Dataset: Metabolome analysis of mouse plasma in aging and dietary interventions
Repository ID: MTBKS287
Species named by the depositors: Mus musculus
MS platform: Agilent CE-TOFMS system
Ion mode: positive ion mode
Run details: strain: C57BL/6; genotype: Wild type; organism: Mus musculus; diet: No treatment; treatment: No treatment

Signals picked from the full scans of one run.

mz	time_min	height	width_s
83.149	3.22	2.4e3	6
66.024	3.23	8.7e3	6
64.018	3.23	2.8e3	54
66.936	3.24	3.1e3	5
65.958	3.27	9.1e3	5
67.314	3.28	2.6e3	9
129.032	3.29	1.2e4	14
66.606	3.29	4.4e3	4
67.186	3.32	3.2e3	5
162.995	3.33	3.4e3	12
67.569	3.34	2.3e3	5
68.022	3.37	4.0e3	19
65.944	3.38	9.4e3	9
66.615	3.38	4.5e3	5
116.986	3.39	3.9e3	8
125.039	3.40	2.8e3	119
97.202	3.40	2.3e3	3
66.724	3.44	4.0e3	13
66.399	3.45	5.8e3	10
385.297	3.45	2.2e3	11
65.846	3.47	1.1e4	5
66.024	3.47	8.4e3	7
355.287	3.48	5.4e3	7
116.996	3.48	4.3e3	5
162.990	3.48	4.0e3	11
165.014	3.49	3.0e3	8
55.037	3.52	1.0e4	13
93.052	3.53	5.7e3	63
66.375	3.54	6.0e3	11
116.986	3.55	4.3e3	19
67.219	3.55	2.8e3	7
101.013	3.55	2.5e3	9
68.067	3.58	2.5e3	3
65.939	3.59	9.5e3	5
311.260	3.59	4.1e3	18
64.979	3.60	2.8e3	13
355.280	3.62	5.6e3	6
66.573	3.62	4.6e3	3
311.254	3.63	4.6e3	29
66.658	3.63	4.3e3	5
66.024	3.65	8.5e3	7
67.313	3.67	2.6e3	3
385.290	3.68	2.5e3	15
65.921	3.69	9.7e3	9
107.072	3.70	3.2e3	12
267.234	3.72	2.2e3	22
66.926	3.73	3.4e3	10
297.239	3.73	2.8e3	7
65.822	3.74	1.1e4	4
117.009	3.77	2.7e3	12
64.018	3.78	2.8e3	13
68.021	3.79	4.0e3	11
153.036	3.82	7.4e3	375
116.997	3.82	4.7e3	25
182.032	3.82	3.0e3	56
487.366	3.82	2.9e3	4
66.945	3.88	3.1e3	5
101.009	3.89	2.8e3	29
297.245	3.89	2.8e3	28
66.832	3.90	3.7e3	7
67.475	3.90	2.3e3	11
107.072	3.91	3.4e3	25
487.358	3.91	2.7e3	25
165.021	3.91	2.6e3	11
65.893	3.93	1.0e4	4
117.009	3.93	2.8e3	6
182.038	3.93	2.5e3	5
183.215	3.95	2.4e3	11
97.202	3.95	2.3e3	9
66.230	3.97	8.3e3	6
68.068	3.98	2.5e3	7
251.073	3.99	2.8e3	92
67.252	4.00	2.8e3	9
84.077	4.00	2.3e3	232
107.069	4.01	3.7e3	9
83.150	4.02	2.3e3	4
66.160	4.03	1.3e4	15
66.945	4.03	3.2e3	6
66.926	4.04	3.2e3	7
183.211	4.04	2.2e3	34
64.914	4.05	2.3e3	3
201.117	4.07	2.5e3	31
165.013	4.08	3.3e3	5
125.039	4.08	2.8e3	44
164.984	4.08	2.5e3	5
443.334	4.09	4.5e3	151
67.247	4.09	2.7e3	7
385.298	4.12	2.4e3	32
66.267	4.13	7.0e3	5
69.000	4.13	4.6e3	7
51.106	4.13	2.2e3	65
66.596	4.15	4.7e3	7
116.986	4.15	4.1e3	5
101.012	4.15	2.7e3	19
93.050	4.17	5.1e3	7
182.032	4.17	2.9e3	25
68.998	4.18	5.4e3	62
66.780	4.18	3.9e3	5
55.037	4.22	1.0e4	10
66.483	4.22	5.3e3	5
